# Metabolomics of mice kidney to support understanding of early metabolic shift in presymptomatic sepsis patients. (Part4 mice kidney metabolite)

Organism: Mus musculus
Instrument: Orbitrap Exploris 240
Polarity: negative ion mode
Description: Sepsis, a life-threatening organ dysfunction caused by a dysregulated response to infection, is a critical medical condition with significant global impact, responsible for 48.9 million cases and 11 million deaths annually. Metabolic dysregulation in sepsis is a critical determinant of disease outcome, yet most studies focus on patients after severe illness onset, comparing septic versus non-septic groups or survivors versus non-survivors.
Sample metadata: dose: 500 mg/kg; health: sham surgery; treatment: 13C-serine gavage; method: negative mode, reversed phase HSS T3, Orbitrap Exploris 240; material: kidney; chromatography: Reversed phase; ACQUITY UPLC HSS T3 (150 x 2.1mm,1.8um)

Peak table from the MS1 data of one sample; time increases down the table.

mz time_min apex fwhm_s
350.070 3.84 4.8e4 3
273.015 3.84 4.8e4 4
290.929 3.84 4.4e4 5
421.948 3.84 4.1e4 5
102.934 3.85 6.9e4 5
257.914 3.85 5.8e4 121
287.987 3.85 5.7e4 4
392.945 3.85 5.2e4 5
145.941 3.85 5.1e4 13
292.926 3.85 4.4e4 5
179.936 3.86 1.6e5 119
346.056 3.86 6.2e4 6
102.934 3.93 7.7e4 53
326.830 3.93 4.3e4 22
336.859 3.94 1.4e5 65
465.787 3.94 1.1e5 82
453.786 3.94 6.0e4 7
163.941 3.95 2.1e5 119
656.715 3.95 1.2e5 7
230.115 3.95 5.3e4 5
199.899 3.96 2.1e5 69
153.913 3.96 1.9e5 68
242.887 3.96 6.8e4 67
303.913 3.98 1.1e5 67
252.916 3.98 7.5e4 10
117.936 4.00 4.6e4 31
353.060 4.01 2.6e5 6
265.015 4.01 1.7e5 6
399.065 4.01 1.5e5 6
343.031 4.01 9.9e4 6
300.992 4.01 6.3e4 6
302.989 4.01 6.1e4 6
331.078 4.02 2.4e5 5
448.212 4.02 1.4e5 4
231.054 4.02 1.3e5 4
606.944 4.02 1.2e5 6
298.050 4.02 8.7e4 6
267.012 4.02 8.1e4 6
302.063 4.02 5.8e4 6
416.201 4.02 5.4e4 3
326.206 4.02 4.2e4 3
494.217 4.04 3.0e5 4
241.083 4.04 3.0e5 4
425.224 4.04 2.1e5 3
444.011 4.04 2.0e5 6
521.382 4.04 2.0e5 3
276.052 4.04 1.9e5 4
336.235 4.04 1.9e5 3
370.195 4.04 1.7e5 4
187.109 4.04 1.6e5 4
294.088 4.04 1.2e5 4
277.041 4.04 1.1e5 6
164.836 4.04 7.7e4 6
378.229 4.04 7.5e4 4
432.011 4.04 6.7e4 6
424.235 4.04 6.4e4 3
520.375 4.04 6.3e4 3
266.023 4.04 6.2e4 3
475.376 4.04 5.9e4 3
403.008 4.04 5.7e4 6
278.049 4.04 5.6e4 3
397.276 4.04 4.7e4 3
138.907 4.04 4.5e4 6
369.189 4.04 4.5e4 3
268.020 4.04 4.4e4 3
484.189 4.04 4.4e4 4
589.369 4.04 4.4e4 3
427.183 4.04 4.3e4 3
233.051 4.04 4.2e4 3
344.038 4.04 4.2e4 4
284.066 4.05 2.6e5 4
493.211 4.05 9.9e4 3
283.077 4.05 9.8e4 4
128.878 4.05 9.7e4 6
240.076 4.05 6.7e4 3
335.228 4.05 6.7e4 3
378.212 4.05 6.3e4 3
702.096 4.05 5.8e4 5
187.861 4.05 5.4e4 6
339.838 4.05 4.1e4 6
301.104 4.06 7.5e4 6
274.037 4.06 4.8e4 6
352.053 4.06 4.6e4 4
189.871 4.09 1.0e5 6
143.884 4.09 7.2e4 7
228.846 4.09 6.7e4 6
165.844 4.09 5.8e4 6
119.908 4.09 5.5e4 5
210.879 4.09 5.0e4 6
240.872 4.09 4.6e4 6
163.847 4.11 1.8e5 6
187.874 4.11 1.5e5 6
223.902 4.11 1.4e5 7
209.834 4.11 1.4e5 6
219.845 4.11 1.1e5 6
265.890 4.11 9.3e4 6
141.913 4.11 6.9e4 78
283.856 4.11 6.3e4 5
242.887 4.11 6.2e4 6
309.856 4.11 4.0e4 7
123.902 4.12 1.8e5 45
161.850 4.12 1.8e5 6
238.875 4.12 1.4e5 6
123.878 4.12 9.8e4 6
213.873 4.12 8.6e4 6
145.881 4.12 5.2e4 6
155.910 4.12 5.1e4 7
290.916 4.12 4.4e4 5
129.936 4.13 2.6e5 7
293.885 4.13 1.4e5 5
133.907 4.13 1.2e5 8
303.913 4.13 1.2e5 7
275.919 4.13 1.1e5 6
144.923 4.13 9.6e4 6
248.904 4.13 9.2e4 7
91.912 4.13 8.9e4 78
252.916 4.13 8.7e4 7
85.947 4.13 8.6e4 7
220.909 4.13 7.5e4 7
352.854 4.13 6.7e4 7
122.894 4.13 6.5e4 77
157.863 4.13 4.7e4 6
101.941 4.14 1.8e5 86
233.931 4.14 1.6e5 102
656.715 4.14 8.7e4 6
162.893 4.14 5.1e4 74
304.869 4.16 2.1e5 48
158.908 4.16 9.7e4 20
213.918 4.16 8.1e4 8
203.889 4.16 4.5e4 14
342.997 4.17 3.1e5 7
143.935 4.17 1.8e5 43
596.882 4.17 1.5e5 7
389.003 4.17 1.4e5 8
370.161 4.17 1.3e5 5
266.978 4.17 1.1e5 7
287.987 4.17 9.4e4 7
392.945 4.17 7.9e4 7
256.949 4.17 7.4e4 7
290.929 4.17 5.2e4 7
166.051 4.18 2.8e5 5
321.015 4.18 2.4e5 6
523.032 4.18 6.9e4 5
292.000 4.18 6.2e4 7
416.167 4.18 6.1e4 5
292.926 4.18 4.8e4 7
428.086 4.19 3.3e5 6
220.991 4.19 2.9e5 5
852.299 4.19 1.9e5 3
559.181 4.19 1.8e5 4
576.283 4.19 1.6e5 3
404.109 4.19 1.4e5 5
681.971 4.19 1.3e5 5
306.080 4.19 1.1e5 5
222.988 4.19 1.0e5 5
89.941 4.19 9.9e4 5
421.948 4.19 9.7e4 5
387.943 4.19 8.8e4 6
363.107 4.19 8.7e4 5
319.036 4.19 7.9e4 5
373.076 4.19 7.7e4 5
248.023 4.19 7.7e4 5
317.021 4.19 7.6e4 5
608.121 4.19 7.5e4 5
507.037 4.19 6.5e4 5
333.976 4.19 6.4e4 5
314.114 4.19 6.3e4 3
396.076 4.19 6.2e4 5
229.025 4.19 6.2e4 5
489.198 4.19 5.9e4 3
230.012 4.19 5.6e4 4
273.030 4.19 5.5e4 5
256.031 4.19 4.9e4 4
501.256 4.19 4.5e4 3
246.056 4.19 4.4e4 7
767.211 4.19 4.2e4 3
431.954 4.19 4.0e4 7
423.095 4.19 4.0e4 5
187.030 4.19 4.0e4 4
308.077 4.19 4.0e4 4
284.025 4.20 3.0e5 5
377.151 4.20 1.4e5 4
255.960 4.20 1.1e5 4
103.920 4.20 9.0e4 16
219.983 4.20 8.3e4 4
87.925 4.20 8.2e4 7
130.087 4.20 8.2e4 5
481.165 4.20 8.1e4 3
349.868 4.20 8.0e4 7
257.957 4.20 7.5e4 5
519.038 4.20 7.5e4 4
232.028 4.20 6.9e4 5
344.005 4.20 6.5e4 4
288.995 4.20 6.3e4 5
508.183 4.20 5.8e4 3
722.212 4.20 5.5e4 3
213.010 4.20 5.4e4 5
274.023 4.20 5.0e4 5
767.060 4.20 4.6e4 3
314.094 4.20 4.6e4 4
